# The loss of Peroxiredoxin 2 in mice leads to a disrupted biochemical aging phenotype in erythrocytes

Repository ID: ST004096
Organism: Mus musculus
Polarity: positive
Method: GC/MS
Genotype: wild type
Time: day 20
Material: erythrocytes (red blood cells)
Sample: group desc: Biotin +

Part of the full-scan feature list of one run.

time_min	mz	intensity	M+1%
4.47	145.2	1.4e5	-
4.47	151.1	1.4e5	-
4.47	197.2	1.4e5	-
4.47	55.1	1.2e5	-
4.47	120.0	1.1e5	-
4.47	84.0	1.1e5	-
4.47	318.1	1.0e5	-
4.47	86.8	9.6e4	-
4.47	63.0	9.4e4	-
4.47	66.0	7.9e4	-
4.47	88.0	7.8e4	-
4.47	60.1	6.5e4	-
4.47	152.1	6.2e4	-
4.47	150.1	6.0e4	-
4.49	96.2	7.6e4	-
4.49	187.3	6.4e4	-
4.50	115.2	6.6e4	-
4.52	146.4	1.4e5	-
4.53	208.1	1.6e5	-
4.53	58.1	1.0e5	-
4.53	170.0	7.3e4	-
4.53	68.4	6.2e4	-
4.53	267.1	8.7e4	-
4.55	189.0	6.5e4	-
4.55	116.2	6.2e4	-
4.57	132.9	8.4e4	-
4.58	192.1	1.8e5	-
4.58	100.1	9.0e4	-
4.58	129.1	8.7e4	-
4.59	58.3	7.7e4	-
4.59	55.0	6.3e4	-
4.59	57.0	6.3e4	-
4.60	206.4	9.5e4	-
4.63	66.2	9.0e4	-
4.63	96.1	7.8e4	-
4.63	50.5	6.8e4	-
4.65	278.2	9.8e4	-
4.65	133.1	1.3e5	17
4.65	193.1	9.5e4	-
4.65	70.1	9.5e4	-
4.65	131.3	7.6e4	-
4.65	190.1	6.5e4	-
4.65	89.1	6.1e4	-
4.66	163.1	2.5e5	-
4.66	119.2	6.9e4	-
4.67	189.2	7.2e4	-
4.67	208.7	6.2e4	-
4.68	190.8	7.2e4	-
4.68	191.6	6.7e4	-
4.68	131.0	6.3e4	-
4.70	206.2	7.5e4	-
4.70	96.1	7.4e4	-
4.70	203.3	2.1e5	-
4.70	101.0	1.8e5	-
4.70	116.1	1.3e5	-
4.70	57.1	1.2e5	-
4.70	141.0	1.1e5	-
4.70	61.1	7.6e4	-
4.70	204.1	7.4e4	-
4.70	60.1	6.6e4	-
4.70	146.3	1.1e5	-
4.72	132.7	6.3e4	-
4.74	67.0	1.7e5	-
4.74	194.1	1.5e5	-
4.74	268.1	9.5e4	-
4.74	184.5	7.6e4	-
4.74	180.2	6.2e4	-
4.74	159.4	6.0e4	-
4.74	61.0	2.6e5	-
4.74	82.1	2.4e5	-
4.74	168.8	1.8e5	-
4.74	106.1	1.6e5	-
4.74	254.0	1.5e5	-
4.74	105.1	1.5e5	-
4.74	181.2	1.2e5	-
4.74	103.1	1.1e5	-
4.74	102.1	1.1e5	-
4.74	89.1	1.1e5	-
4.74	160.2	1.0e5	-
4.74	210.0	1.0e5	-
4.74	110.1	9.9e4	-
4.74	186.1	9.4e4	-
4.74	165.2	9.0e4	-
4.74	123.0	8.2e4	-
4.74	95.1	7.2e4	-
4.74	221.1	6.7e4	-
4.75	64.1	2.5e5	-
4.75	111.1	2.3e5	-
4.75	192.1	1.9e5	-
4.75	185.2	1.9e5	-
4.75	241.3	1.9e5	17
4.75	118.1	1.8e5	-
4.75	108.1	1.7e5	-
4.75	101.1	1.7e5	-
4.75	134.1	1.7e5	-
4.75	125.1	1.6e5	-
4.75	98.1	1.6e5	-
4.75	52.1	1.5e5	-
4.75	252.9	1.4e5	-
4.75	91.1	1.3e5	-
4.75	191.1	1.3e5	-
4.75	66.1	1.2e5	-
4.75	65.1	1.1e5	-
4.75	109.2	1.0e5	-
4.75	167.9	9.9e4	-
4.75	92.1	9.7e4	-
4.75	93.1	6.6e4	-
4.75	193.1	1.2e5	-
4.76	102.8	9.2e4	-
4.76	218.3	6.0e4	-
4.76	115.1	2.5e5	-
4.76	190.1	2.5e5	-
4.76	94.1	9.5e4	-
4.76	189.4	7.6e4	-
4.77	163.1	1.3e5	16
4.78	68.1	1.9e5	-
4.79	96.0	1.9e5	-
4.80	145.9	9.7e4	-
4.81	206.6	1.7e5	-
4.81	131.1	7.8e4	-
4.82	148.4	7.3e4	-
4.82	206.0	7.6e4	-
4.82	113.0	6.5e4	-
4.83	187.7	1.3e5	-
4.84	281.4	6.9e4	-
4.84	148.4	6.3e4	-
4.85	86.1	2.3e5	-
4.85	191.9	6.3e4	-
4.86	54.2	2.5e5	-
4.86	89.2	1.8e5	13
4.86	107.1	1.2e5	-
4.86	52.1	7.9e4	-
4.86	80.0	7.0e4	-
4.86	60.1	5.9e4	-
4.87	61.1	1.9e5	11
4.87	91.1	1.8e5	-
4.87	57.1	1.7e5	-
4.87	208.1	1.5e5	-
4.87	80.5	8.2e4	-
4.87	53.2	7.9e4	-
4.87	190.5	6.8e4	-
4.87	107.0	6.8e4	-
4.87	79.2	6.1e4	-
4.87	120.0	9.2e4	-
4.87	66.1	8.3e4	-
4.87	51.2	6.3e4	-
4.87	355.2	6.1e4	-
4.88	208.2	1.3e5	-
4.88	191.2	9.7e4	-
4.89	203.2	2.3e5	23
4.89	101.1	1.6e5	-
4.89	71.1	1.6e5	-
4.89	146.4	1.5e5	-
4.89	116.0	1.2e5	-
4.89	57.1	9.8e4	-
4.89	56.1	2.0e5	-
4.89	194.9	1.5e5	-
4.89	141.4	1.2e5	-
4.89	87.1	7.4e4	-
4.89	68.2	7.0e4	-
4.89	100.6	6.1e4	-
4.90	142.3	1.7e5	-
4.90	167.1	8.6e4	-
4.90	194.2	8.3e4	-
4.92	209.0	8.5e4	-
4.92	146.3	1.3e5	-
4.92	281.1	1.3e5	29
4.92	204.2	1.5e5	-
4.92	66.1	1.4e5	-
4.92	86.2	1.4e5	-
4.92	205.0	7.8e4	-
4.92	177.1	7.2e4	-
4.93	80.7	1.1e5	-
4.93	176.3	1.0e5	-
4.93	193.1	8.9e4	-
4.93	133.2	8.1e4	-
4.94	100.2	1.2e5	-
4.94	78.1	5.9e4	-
4.94	115.1	7.9e4	-
4.94	133.0	1.1e5	-
4.97	205.8	5.9e4	-
4.99	95.9	6.3e4	-
5.00	66.1	6.8e4	-
5.00	190.7	1.3e5	-
5.01	71.5	8.9e4	-
5.01	56.1	8.6e4	-
5.02	130.3	2.3e5	-
5.02	146.3	1.9e5	-
5.02	144.1	1.4e5	-
5.02	131.3	9.0e4	-
5.02	203.3	8.4e4	-
5.02	173.9	2.1e5	-
5.02	129.3	1.1e5	-
5.02	55.0	6.8e4	-
5.03	72.1	1.9e5	-
5.03	117.1	1.3e5	-
5.04	355.2	1.9e5	-
5.04	356.1	1.1e5	-
5.05	89.2	8.0e4	-
5.06	120.0	1.2e5	-
5.07	149.1	7.5e4	-
5.07	170.3	6.7e4	-
5.08	76.2	1.2e5	-
5.08	97.1	7.4e4	-
5.08	115.9	9.1e4	-
5.08	95.9	7.5e4	-
5.09	100.2	2.0e5	-
5.09	146.4	1.3e5	-
5.09	96.4	6.8e4	-
5.09	169.9	6.6e4	-
5.09	116.2	2.0e5	-
5.09	186.3	1.2e5	-
5.09	70.2	6.8e4	-
5.09	209.2	1.2e5	-
5.10	131.2	6.1e4	-
5.10	132.4	7.5e4	-
5.10	119.4	6.9e4	-
5.11	148.1	1.9e5	-
5.11	58.2	1.4e5	-
5.11	85.2	1.1e5	-
5.11	216.2	7.9e4	-
5.11	187.3	6.8e4	-
5.11	231.1	1.1e5	24
5.11	96.3	6.4e4	-
5.12	133.2	7.8e4	-
5.12	282.1	6.0e4	-
5.14	204.3	1.1e5	-
5.15	146.5	1.1e5	-
5.16	120.0	1.0e5	-
5.16	66.0	8.5e4	-
5.16	267.1	7.3e4	-
5.17	132.9	8.4e4	-
5.18	96.4	7.6e4	-
5.19	99.9	7.1e4	-
5.19	76.1	1.0e5	-
5.19	190.4	6.0e4	-
5.21	115.1	1.2e5	-
5.22	114.9	8.1e4	-
5.22	72.1	1.7e5	-
5.22	242.0	1.2e5	-
5.22	78.2	7.4e4	-
5.22	187.8	6.0e4	-
5.23	192.2	2.2e5	-
5.23	208.0	1.5e5	-
5.23	146.5	1.2e5	-
5.23	193.2	7.4e4	-
5.23	71.8	7.3e4	-
5.23	100.1	1.5e5	-
5.23	242.3	7.3e4	19
5.23	69.3	8.7e4	-
5.25	188.2	8.6e4	-
5.26	267.0	8.1e4	29
5.27	281.3	8.5e4	-
5.28	96.2	9.3e4	-
5.28	179.0	7.0e4	-
5.29	221.1	7.9e4	26
5.29	205.2	7.3e4	-
5.31	84.2	2.3e5	-
5.31	70.0	1.5e5	-
5.31	196.1	1.2e5	17
5.31	181.2	7.6e4	-
5.31	81.8	7.1e4	-
5.31	100.1	1.4e5	-
5.32	146.4	1.2e5	-
5.32	72.2	2.3e5	-
5.32	149.2	2.1e5	-
5.32	89.3	1.6e5	-
5.32	51.2	1.4e5	-
5.32	76.1	1.4e5	-
5.32	120.1	9.4e4	-
5.32	115.2	9.2e4	-
5.32	52.1	7.6e4	-
5.33	105.1	2.4e5	-
5.33	78.0	2.1e5	-
5.33	133.1	1.5e5	-
5.33	104.2	1.4e5	-
5.33	119.1	1.2e5	-
5.33	79.1	1.1e5	-
5.33	57.2	1.1e5	-
5.33	59.1	1.1e5	-
5.33	55.1	8.7e4	-
5.33	64.2	8.6e4	-
5.33	106.1	7.9e4	-
5.33	103.0	7.3e4	-
5.33	63.0	1.2e5	-
5.33	206.4	1.2e5	-
5.33	66.0	7.1e4	-
5.33	53.2	6.6e4	-
5.33	192.9	5.9e4	-
5.38	145.7	7.2e4	-
5.38	144.0	1.9e5	-
5.38	188.2	1.6e5	17
5.38	59.0	1.1e5	-
5.38	202.1	8.2e4	-
5.38	202.3	7.4e4	-
5.39	66.0	7.0e4	-
5.40	242.1	1.4e5	24
5.40	133.1	1.1e5	-
5.40	71.8	1.0e5	-
5.40	211.1	6.8e4	-
5.40	119.2	6.0e4	-
5.41	281.4	9.5e4	-
5.42	192.2	1.3e5	-
5.42	206.1	1.3e5	-
5.42	102.1	9.9e4	-
5.43	191.1	1.8e5	-
5.43	130.1	1.8e5	-
5.43	205.2	1.6e5	-
5.43	261.2	1.6e5	28
5.43	159.1	1.5e5	-
5.43	116.1	1.5e5	-
5.43	133.0	1.4e5	-
5.43	189.2	1.4e5	-
5.43	59.1	1.4e5	-
5.43	132.2	1.4e5	-
5.43	144.1	1.2e5	-
5.43	219.2	9.8e4	-
5.43	171.2	8.9e4	-
5.43	227.0	8.8e4	24
5.43	276.2	8.7e4	-
5.43	103.1	7.4e4	-
5.43	252.0	7.4e4	27
5.43	335.6	7.2e4	-
5.43	173.2	7.1e4	-
5.43	232.1	2.2e5	17
5.43	226.1	1.7e5	-
5.43	131.1	1.7e5	-
5.43	155.0	1.7e5	-
5.43	100.1	1.7e5	-
5.43	76.1	1.5e5	-
5.43	168.1	1.2e5	-
5.43	117.1	1.1e5	-
5.43	193.1	1.0e5	-
5.43	152.1	1.0e5	-
5.43	174.2	1.0e5	-
5.43	145.1	9.6e4	-
5.43	245.3	9.5e4	-
5.43	204.7	8.2e4	-
5.43	246.3	7.0e4	-
5.43	203.2	6.8e4	-
5.43	115.2	6.8e4	-
5.43	190.3	7.7e4	-
5.45	55.1	9.8e4	-
5.45	112.2	6.7e4	-
5.46	84.1	1.7e5	-
5.46	99.2	1.7e5	-
5.46	125.3	1.6e5	-
5.46	70.1	1.7e5	-
5.46	192.3	1.2e5	-
5.47	86.1	1.1e5	-
5.47	100.2	1.1e5	-
5.47	57.3	7.3e4	-
5.48	146.6	2.1e5	-
5.49	211.1	1.3e5	22
5.49	149.1	9.2e4	-
5.49	132.9	7.8e4	-
5.51	193.1	8.7e4	-
5.53	282.1	6.6e4	-
5.53	170.1	6.6e4	-
5.54	84.0	1.3e5	-
5.54	114.1	1.2e5	-
5.54	188.3	1.1e5	-
5.54	84.2	7.7e4	-
5.55	72.2	2.2e5	-
5.55	392.2	1.1e5	-
5.56	205.6	7.0e4	-
5.56	208.1	2.1e5	-
5.56	211.1	7.6e4	-
5.57	250.1	1.2e5	-
5.57	206.1	1.1e5	-
5.57	337.3	1.0e5	-
5.57	192.1	1.0e5	-
5.57	131.2	8.7e4	-
5.57	70.7	8.6e4	-
5.57	68.3	8.1e4	-
5.57	232.2	8.0e4	15
5.57	190.1	7.7e4	-
5.57	85.1	6.2e4	-
5.57	191.1	2.3e5	-
5.57	168.1	2.3e5	12
5.57	148.1	2.0e5	-
5.57	209.1	2.0e5	-
5.57	219.7	1.9e5	-
5.57	133.1	1.9e5	-
5.57	188.2	1.8e5	-
5.57	189.2	1.7e5	-
5.57	247.3	1.6e5	-
5.57	145.7	1.5e5	-
5.57	146.4	1.4e5	-
5.57	59.1	1.3e5	-
5.57	130.9	1.3e5	-
5.57	252.0	1.2e5	30
5.57	193.1	1.0e5	-
5.57	216.2	9.9e4	-
5.57	210.2	9.5e4	-
5.57	151.1	8.2e4	18
5.57	58.3	7.9e4	-
5.57	99.4	7.7e4	-
5.57	174.1	7.6e4	-
5.57	158.1	6.8e4	-
